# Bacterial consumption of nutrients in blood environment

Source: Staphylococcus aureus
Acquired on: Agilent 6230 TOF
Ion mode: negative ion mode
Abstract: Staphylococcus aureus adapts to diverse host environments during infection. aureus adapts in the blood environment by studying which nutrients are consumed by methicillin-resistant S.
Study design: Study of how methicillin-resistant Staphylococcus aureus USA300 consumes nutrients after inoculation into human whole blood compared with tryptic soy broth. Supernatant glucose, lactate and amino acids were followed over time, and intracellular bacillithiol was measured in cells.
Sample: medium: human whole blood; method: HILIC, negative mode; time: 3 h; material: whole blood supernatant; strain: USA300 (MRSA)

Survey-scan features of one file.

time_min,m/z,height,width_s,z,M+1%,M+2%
0.16,385.133,1.0e4,16,-,-,-
0.17,176.969,6.7e3,8,-,-,-
0.19,222.902,6.2e3,10,-,-,-
0.21,133.939,2.2e4,7,-,-,-
0.24,271.072,6.2e3,28,-,-,-
0.27,385.938,6.2e3,36,-,-,-
0.29,218.966,9.3e3,9,-,-,-
0.31,203.049,7.9e3,8,-,-,-
0.31,61.442,6.9e3,15,-,-,-
0.32,1037.994,9.5e3,13,-,-,-
0.34,133.947,2.1e4,18,-,-,-
0.34,264.935,1.3e4,7,-,-,-
0.36,214.921,8.8e3,25,-,-,-
0.39,211.941,2.1e4,34,-,-,-
0.39,1035.811,9.1e3,6,-,-,-
0.42,267.114,1.4e4,4,-,-,-
0.42,323.160,1.0e4,16,-,-,-
0.42,400.948,8.9e3,9,-,-,-
0.42,288.922,6.2e3,8,-,-,-
0.44,133.921,2.4e4,18,-,-,-
0.44,1021.631,1.2e4,10,-,-,-
0.44,204.972,1.2e4,15,-,-,-
0.44,238.892,8.8e3,29,-,-,-
0.44,201.039,8.5e3,21,-,-,-
0.44,215.026,8.0e3,8,-,-,-
0.44,214.954,7.6e3,29,-,-,-
0.47,355.114,9.9e3,15,-,-,-
0.49,1037.983,9.5e3,32,-,-,-
0.49,295.129,8.7e3,8,-,-,-
0.51,174.968,8.6e3,20,-,-,-
0.51,288.927,6.8e3,16,-,-,-
0.52,267.112,1.4e4,11,-,-,-
0.52,385.128,9.8e3,10,-,-,-
0.52,283.134,9.1e3,30,-,-,-
0.52,171.010,7.7e3,22,-,-,-
0.52,429.081,6.4e3,28,-,-,-
0.54,213.922,1.0e4,29,-,-,-
0.54,61.437,7.5e3,18,-,-,-
0.57,222.900,6.8e3,28,-,-,-
0.61,264.937,1.3e4,13,-,-,-
0.61,1021.629,1.1e4,12,-,-,-
0.61,213.958,8.7e3,8,-,-,-
0.61,118.933,6.2e3,8,-,-,-
0.62,301.070,6.2e3,4,-,-,-
0.64,133.946,2.0e4,10,-,-,-
0.64,370.129,6.3e3,18,-,-,-
0.64,196.927,6.3e3,27,-,-,-
0.64,286.923,6.1e3,9,-,-,-
0.66,133.921,2.2e4,10,-,-,-
0.66,214.922,9.3e3,8,-,-,-
0.66,175.046,8.6e3,11,-,-,-
0.66,248.038,6.2e3,11,-,-,-
0.67,385.131,1.0e4,9,-,-,-
0.71,403.943,8.3e3,19,-,-,-
0.72,723.532,3.2e4,15,1,42,-
0.72,535.180,1.3e4,10,-,-,-
0.72,751.564,1.2e4,14,1,40,-
0.72,470.051,1.1e4,8,-,-,-
0.72,260.940,8.8e3,12,-,-,-
0.74,398.992,3.6e4,6,-,-,-
0.74,887.490,3.4e4,15,1,68,33
0.74,492.151,2.7e4,13,-,-,-
0.74,266.887,2.6e4,11,-,-,-
0.74,606.998,2.3e4,10,-,-,-
0.74,264.888,1.9e4,10,-,-,-
0.74,1124.003,1.6e4,11,1,28,-
0.74,448.107,1.4e4,13,-,-,-
0.74,562.211,1.2e4,13,-,-,-
0.74,414.979,1.2e4,11,-,-,-
0.74,454.961,1.1e4,12,-,-,-
0.74,516.170,1.0e4,12,1,48,-
0.74,816.996,9.8e3,10,-,-,-
0.74,286.980,9.4e3,11,-,-,-
0.74,536.171,9.3e3,12,-,-,-
0.74,420.070,6.5e3,10,-,-,-
0.74,549.189,6.4e3,10,-,-,-
0.74,546.190,6.2e3,4,-,-,-
0.76,382.987,3.5e4,13,1,21,-
0.76,246.046,2.9e4,10,-,-,-
0.76,201.019,2.8e4,11,-,-,-
0.76,190.993,2.8e4,4,-,-,-
0.76,427.213,2.8e4,12,1,28,-
0.76,473.000,2.6e4,8,-,-,-
0.76,378.031,2.6e4,12,-,-,-
0.76,373.939,2.3e4,13,-,-,-
0.76,79.957,2.3e4,13,-,-,-
0.76,57.976,1.9e4,6,-,-,-
0.76,246.004,1.8e4,11,-,-,-
0.76,310.837,1.8e4,12,-,-,-
0.76,807.080,1.5e4,10,-,-,-
0.76,286.931,1.4e4,9,-,-,-
0.76,93.031,1.4e4,8,-,-,-
0.76,401.013,1.3e4,11,-,-,-
0.76,812.040,1.2e4,10,-,-,-
0.76,226.015,1.1e4,5,-,-,-
0.76,622.976,1.0e4,10,-,-,-
0.76,308.839,9.7e3,10,-,-,-
0.76,465.001,9.1e3,12,-,-,-
0.76,453.226,8.7e3,11,-,-,-
0.76,631.993,8.5e3,11,-,-,-
0.76,424.000,8.4e3,11,-,-,-
0.76,523.147,7.9e3,11,-,-,-
0.76,832.972,7.9e3,9,-,-,-
0.76,837.037,7.8e3,8,-,-,-
0.76,828.015,7.1e3,9,-,-,-
0.76,841.993,7.0e3,9,-,-,-
0.76,832.080,6.8e3,8,-,-,-
0.76,802.129,6.5e3,7,-,-,-
0.76,401.200,6.3e3,8,-,-,-
0.77,455.245,3.5e4,12,1,30,-
0.77,231.008,2.9e4,14,-,-,-
0.77,371.185,2.2e4,7,-,-,-
0.77,462.089,1.8e4,13,1,41,-
0.77,471.240,1.7e4,12,-,-,-
0.77,247.037,1.5e4,7,-,-,-
0.77,345.970,1.5e4,12,-,-,-
0.77,479.281,1.5e4,10,-,-,-
0.77,491.277,1.5e4,11,-,-,-
0.77,276.002,1.2e4,12,-,-,-
0.77,240.982,1.2e4,13,-,-,-
0.77,413.201,1.0e4,12,-,-,-
0.77,469.228,1.0e4,11,-,-,-
0.77,275.019,9.0e3,11,-,-,-
0.77,555.163,9.0e3,9,-,-,-
0.77,535.303,7.8e3,10,-,-,-
0.77,303.762,6.8e3,10,-,-,-
0.77,435.045,6.7e3,7,-,-,-
0.77,647.970,6.3e3,8,-,-,-
0.77,493.283,6.1e3,5,-,-,-
0.79,498.928,2.9e4,10,-,-,-
0.79,443.897,1.6e4,7,1,39,103
0.79,353.090,1.5e4,16,-,-,-
0.79,511.260,1.5e4,12,-,-,-
0.79,261.006,1.4e4,13,-,-,-
0.79,260.021,1.3e4,12,-,-,-
0.79,259.003,1.3e4,9,-,-,-
0.79,700.281,1.2e4,11,-,-,-
0.79,232.007,1.2e4,13,-,-,-
0.79,275.016,9.9e3,9,-,-,-
0.79,418.036,9.9e3,9,-,-,-
0.79,312.836,9.8e3,11,-,-,-
0.79,206.992,9.5e3,9,-,-,-
0.79,200.813,9.3e3,10,-,-,-
0.79,205.987,8.8e3,9,-,-,-
0.79,534.177,8.7e3,7,-,-,-
0.79,548.184,7.9e3,12,-,-,-
0.79,314.723,7.4e3,11,-,-,-
0.79,446.991,6.6e3,9,-,-,-
0.79,481.293,6.3e3,9,-,-,-
0.81,218.996,2.5e4,13,-,-,-
0.81,499.001,2.2e4,7,-,-,-
0.81,284.989,1.4e4,10,-,-,-
0.81,194.910,9.2e3,8,-,-,-
0.81,243.003,8.9e3,6,-,-,-
0.81,182.838,8.2e3,6,-,-,-
0.81,248.029,6.9e3,9,-,-,-
0.82,141.914,2.7e4,15,-,-,-
0.82,264.927,1.5e4,11,-,-,-
0.82,499.996,1.3e4,9,-,-,-
0.82,489.841,1.0e4,7,-,-,-
0.82,491.841,8.2e3,5,-,-,-
0.82,514.898,7.0e3,10,-,-,-
0.82,513.998,6.8e3,6,-,-,-
0.82,716.279,6.7e3,8,-,-,-
0.84,341.033,2.8e4,12,-,-,-
0.84,245.756,2.6e4,7,-,-,-
0.84,344.978,1.5e4,14,-,-,-
0.84,433.062,1.5e4,10,-,-,-
0.84,283.709,1.1e4,10,-,-,-
0.84,245.909,1.1e4,12,-,-,-
0.84,481.992,1.1e4,6,-,-,-
0.84,408.968,1.0e4,7,-,-,-
0.84,483.993,9.5e3,9,-,-,-
0.84,410.960,8.4e3,4,-,-,-
0.84,1022.590,7.4e3,7,-,-,-
0.84,738.255,7.2e3,9,-,-,-
0.84,500.913,7.0e3,4,-,-,-
0.84,487.844,6.5e3,6,-,-,-
0.84,345.716,6.1e3,6,-,-,-
0.84,347.970,6.1e3,10,-,-,-
0.86,285.706,3.1e4,10,-,-,-
0.86,201.806,3.1e4,10,-,-,-
0.86,287.703,2.4e4,16,-,-,-
0.86,218.788,2.2e4,10,-,-,-
0.86,346.973,1.9e4,12,-,-,-
0.86,348.954,1.8e4,15,-,-,-
0.86,349.999,1.8e4,10,-,-,-
0.86,301.681,1.8e4,15,-,-,-
0.86,394.044,1.7e4,11,-,-,-
0.86,216.791,1.3e4,10,-,-,-
0.86,331.653,1.2e4,7,-,-,-
0.86,294.686,1.1e4,5,-,-,-
0.86,270.745,1.1e4,8,-,-,-
0.86,329.656,1.1e4,7,-,-,-
0.86,484.078,1.1e4,11,-,-,-
0.86,296.685,1.0e4,5,-,-,-
0.86,532.169,8.4e3,12,-,-,-
0.86,458.986,8.3e3,8,-,-,-
0.86,534.170,7.8e3,4,-,-,-
0.86,262.741,7.5e3,4,-,-,-
